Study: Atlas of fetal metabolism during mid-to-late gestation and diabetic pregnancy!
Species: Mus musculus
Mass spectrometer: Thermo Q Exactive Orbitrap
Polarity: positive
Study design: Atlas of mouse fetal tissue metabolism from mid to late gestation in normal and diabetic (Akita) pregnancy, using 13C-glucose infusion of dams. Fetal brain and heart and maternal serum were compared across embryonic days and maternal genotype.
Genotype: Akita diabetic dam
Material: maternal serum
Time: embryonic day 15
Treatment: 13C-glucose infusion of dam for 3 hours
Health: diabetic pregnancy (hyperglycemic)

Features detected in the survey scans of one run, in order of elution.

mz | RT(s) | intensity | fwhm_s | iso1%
218.9423 | 544 | 3.4e4 | 16 | -
628.0106 | 544 | 2.9e4 | 19 | -
823.0968 | 544 | 2.8e4 | 36 | -
74.0969 | 547 | 1.4e5 | 41 | -
365.1541 | 547 | 1.2e5 | 22 | -
414.8826 | 547 | 7.9e4 | 26 | -
847.9899 | 547 | 6.5e4 | 28 | -
192.0212 | 547 | 3.8e4 | 13 | -
193.9876 | 547 | 3.8e4 | 32 | -
529.9826 | 547 | 3.6e4 | 16 | -
329.0039 | 547 | 2.6e4 | 68 | -
205.0855 | 547 | 2.4e4 | 64 | -
608.9954 | 551 | 4.6e4 | 29 | -
237.1074 | 551 | 4.4e4 | 16 | -
90.0916 | 551 | 3.2e4 | 42 | -
151.1113 | 551 | 2.8e4 | 67 | -
525.0278 | 551 | 2.6e4 | 13 | -
511.0194 | 554 | 2.6e5 | 32 | -
230.0052 | 554 | 5.9e4 | 22 | -
530.0344 | 554 | 4.2e4 | 32 | -
212.0738 | 554 | 2.6e4 | 19 | -
413.0427 | 557 | 3.5e5 | 39 | 21
435.0241 | 557 | 6.7e4 | 16 | -
415.0303 | 557 | 5.1e4 | 32 | -
349.0064 | 557 | 4.4e4 | 12 | -
432.0580 | 557 | 4.0e4 | 32 | -
147.1124 | 557 | 2.6e4 | 42 | -
337.1702 | 560 | 3.5e5 | 12 | -
191.1021 | 560 | 1.1e5 | 52 | -
295.1489 | 560 | 5.7e4 | 28 | -
317.0834 | 563 | 1.8e5 | 12 | -
427.0933 | 566 | 2.7e5 | 24 | -
372.0688 | 566 | 1.4e5 | 9 | -
607.1554 | 569 | 3.1e5 | 23 | -
354.0392 | 569 | 2.4e5 | 15 | -
132.0582 | 572 | 1.7e5 | 41 | -
297.1062 | 575 | 2.6e5 | 38 | -
175.1437 | 575 | 2.5e5 | 28 | -
86.0587 | 575 | 2.2e5 | 23 | -
114.0548 | 578 | 2.9e5 | 20 | -
132.0567 | 578 | 1.6e5 | 32 | -
160.0525 | 578 | 1.4e5 | 32 | -
73.3984 | 578 | 8.4e4 | 35 | -
73.5243 | 581 | 3.3e5 | 32 | -
429.9782 | 581 | 3.1e5 | 38 | -
102.0508 | 581 | 2.4e5 | 28 | -
915.2242 | 581 | 1.8e5 | 35 | -
724.0725 | 581 | 1.8e5 | 23 | -
73.3992 | 581 | 1.7e5 | 32 | -
350.0142 | 584 | 2.6e5 | 32 | -
88.0362 | 584 | 1.4e5 | 41 | -
103.0575 | 584 | 1.4e5 | 23 | -
70.0645 | 584 | 1.4e5 | 23 | -
101.0461 | 584 | 1.0e5 | 32 | -
70.0647 | 589 | 1.1e5 | 18 | -
294.2371 | 592 | 3.4e5 | 24 | -
86.0593 | 592 | 1.9e5 | 32 | -
74.0592 | 592 | 8.5e4 | 21 | -
282.2787 | 598 | 1.9e5 | 64 | -
217.0813 | 598 | 1.9e5 | 75 | -
247.1656 | 598 | 1.5e5 | 61 | -
114.0550 | 601 | 1.6e5 | 13 | -
198.0966 | 601 | 8.1e4 | 39 | -
315.0593 | 604 | 1.1e5 | 26 | -
315.1395 | 604 | 9.7e4 | 26 | -
239.1381 | 607 | 2.7e5 | 68 | -
607.1695 | 607 | 2.3e5 | 13 | -
371.0740 | 607 | 1.6e5 | 23 | -
214.0986 | 607 | 7.1e4 | 42 | -
276.1950 | 607 | 6.8e4 | 55 | -
241.1536 | 607 | 5.9e4 | 49 | -
134.0445 | 607 | 4.1e4 | 32 | -
120.0654 | 607 | 3.1e4 | 59 | -
613.1571 | 611 | 2.1e5 | 23 | 34
190.1069 | 611 | 1.0e5 | 70 | -
212.0123 | 611 | 7.5e4 | 29 | -
629.1497 | 611 | 6.9e4 | 13 | -
212.1786 | 611 | 6.5e4 | 16 | -
307.0829 | 611 | 6.0e4 | 13 | -
372.0695 | 611 | 4.6e4 | 32 | -
333.0501 | 611 | 3.7e4 | 16 | -
188.1150 | 611 | 3.5e4 | 13 | -
135.0663 | 611 | 3.0e4 | 46 | -
337.1232 | 611 | 2.9e4 | 13 | -
363.0338 | 611 | 2.9e4 | 20 | -
346.0191 | 611 | 2.8e4 | 29 | -
144.1015 | 611 | 1.8e4 | 49 | -
100.1122 | 614 | 3.2e5 | 48 | 8
367.1332 | 614 | 3.1e5 | 26 | 17
293.1286 | 614 | 1.3e5 | 10 | -
212.0627 | 614 | 7.5e4 | 23 | -
721.0993 | 614 | 6.3e4 | 13 | -
526.1657 | 614 | 4.4e4 | 23 | -
163.0531 | 614 | 3.8e4 | 42 | -
112.0870 | 614 | 3.4e4 | 45 | -
329.0037 | 614 | 3.2e4 | 42 | -
820.0342 | 614 | 3.0e4 | 16 | -
144.0651 | 614 | 2.8e4 | 55 | -
231.1155 | 614 | 2.7e4 | 46 | -
164.0913 | 614 | 2.4e4 | 36 | -
195.0874 | 614 | 2.3e4 | 32 | -
155.1062 | 614 | 1.8e4 | 380 | -
256.1643 | 617 | 7.4e4 | 62 | -
727.1172 | 617 | 6.0e4 | 13 | -
523.0835 | 617 | 5.0e4 | 13 | -
400.2427 | 617 | 5.0e4 | 56 | -
711.1234 | 617 | 4.8e4 | 19 | -
132.1016 | 617 | 3.8e4 | 66 | -
313.1744 | 617 | 3.5e4 | 45 | -
212.1637 | 617 | 3.1e4 | 45 | -
125.0708 | 617 | 2.9e4 | 39 | -
347.0151 | 617 | 1.9e4 | 16 | -
432.2363 | 617 | 1.5e4 | 36 | -
371.0186 | 620 | 1.0e5 | 29 | -
429.0101 | 620 | 8.4e4 | 23 | -
147.0760 | 620 | 3.7e4 | 49 | -
228.1953 | 620 | 2.6e4 | 45 | -
154.0439 | 620 | 2.5e4 | 45 | -
192.1590 | 620 | 2.3e4 | 45 | -
383.2158 | 620 | 2.3e4 | 53 | -
256.2623 | 620 | 2.2e4 | 63 | -
171.0993 | 620 | 2.0e4 | 60 | -
166.1070 | 620 | 1.9e4 | 46 | -
172.0963 | 620 | 1.7e4 | 36 | -
304.2465 | 620 | 1.6e4 | 42 | -
349.0162 | 620 | 1.6e4 | 23 | -
276.0902 | 620 | 1.6e4 | 29 | -
469.0333 | 620 | 1.6e4 | 16 | -
274.1026 | 620 | 1.5e4 | 42 | -
235.1683 | 620 | 1.4e4 | 363 | -
281.2658 | 620 | 1.3e4 | 36 | -
435.0274 | 624 | 7.0e4 | 23 | -
257.1521 | 624 | 4.3e4 | 23 | -
331.0733 | 624 | 3.6e4 | 26 | -
388.0454 | 624 | 3.0e4 | 26 | -
370.0961 | 624 | 1.8e4 | 16 | -
482.9632 | 624 | 1.4e4 | 16 | -
296.2575 | 624 | 1.4e4 | 36 | -
166.0859 | 624 | 1.2e4 | 36 | -
192.0497 | 627 | 3.6e4 | 32 | -
224.1849 | 627 | 2.6e4 | 390 | -
444.0298 | 627 | 2.6e4 | 26 | -
554.9768 | 627 | 1.7e4 | 19 | -
90.0916 | 627 | 1.1e4 | 29 | -
137.9828 | 630 | 1.8e5 | 23 | -
252.9763 | 630 | 1.7e5 | 23 | -
142.9382 | 630 | 1.6e5 | 23 | -
257.9314 | 630 | 9.6e4 | 23 | -
156.0763 | 630 | 8.2e4 | 66 | -
176.9610 | 630 | 6.5e4 | 32 | -
262.8872 | 630 | 4.9e4 | 20 | -
198.9429 | 630 | 4.7e4 | 26 | -
235.9498 | 630 | 4.1e4 | 23 | -
212.1052 | 630 | 3.9e4 | 32 | -
230.1395 | 630 | 3.5e4 | 52 | -
158.9121 | 630 | 3.4e4 | 23 | -
240.9049 | 630 | 3.3e4 | 16 | -
367.9696 | 630 | 3.3e4 | 19 | -
183.9646 | 630 | 3.0e4 | 20 | -
122.0810 | 630 | 3.0e4 | 45 | -
153.9566 | 630 | 2.7e4 | 23 | -
372.9251 | 630 | 2.4e4 | 16 | -
164.9200 | 630 | 2.1e4 | 13 | -
354.0252 | 630 | 1.9e4 | 26 | -
179.0092 | 630 | 1.8e4 | 20 | -
315.0936 | 630 | 1.7e4 | 20 | -
190.0493 | 630 | 1.6e4 | 363 | -
254.9721 | 630 | 1.6e4 | 13 | -
120.9564 | 630 | 1.4e4 | 16 | -
174.1273 | 630 | 1.3e4 | 54 | -
248.0209 | 633 | 1.7e5 | 26 | -
133.0275 | 633 | 1.4e5 | 26 | -
193.9875 | 633 | 3.8e4 | 29 | -
278.8610 | 633 | 2.0e4 | 16 | -
177.1116 | 633 | 1.6e4 | 360 | -
268.9495 | 633 | 1.3e4 | 20 | -
273.9059 | 633 | 1.2e4 | 16 | -
164.1277 | 633 | 1.1e4 | 26 | -
292.9674 | 636 | 1.0e5 | 19 | -
180.0861 | 636 | 3.0e4 | 119 | -
212.0148 | 636 | 2.9e4 | 29 | -
90.0552 | 636 | 1.8e4 | 370 | -
184.1327 | 636 | 1.1e4 | 50 | -
334.9641 | 640 | 1.1e5 | 16 | -
238.0914 | 640 | 3.9e4 | 16 | -
139.0022 | 640 | 3.5e4 | 16 | -
403.9408 | 640 | 2.9e4 | 13 | -
449.9579 | 640 | 2.9e4 | 13 | -
304.9210 | 640 | 2.4e4 | 26 | -
408.8959 | 640 | 2.2e4 | 16 | -
350.9380 | 640 | 2.2e4 | 16 | -
444.9996 | 640 | 2.1e4 | 26 | -
215.0031 | 640 | 1.5e4 | 23 | -
148.0600 | 640 | 1.3e4 | 53 | -
614.1790 | 640 | 1.0e4 | 30 | -
210.0956 | 640 | 9.8e3 | 20 | -
220.1815 | 640 | 9.7e3 | 36 | -
128.1068 | 640 | 8.9e3 | 40 | -
166.0970 | 640 | 8.9e3 | 29 | -
362.9839 | 640 | 8.1e3 | 20 | -
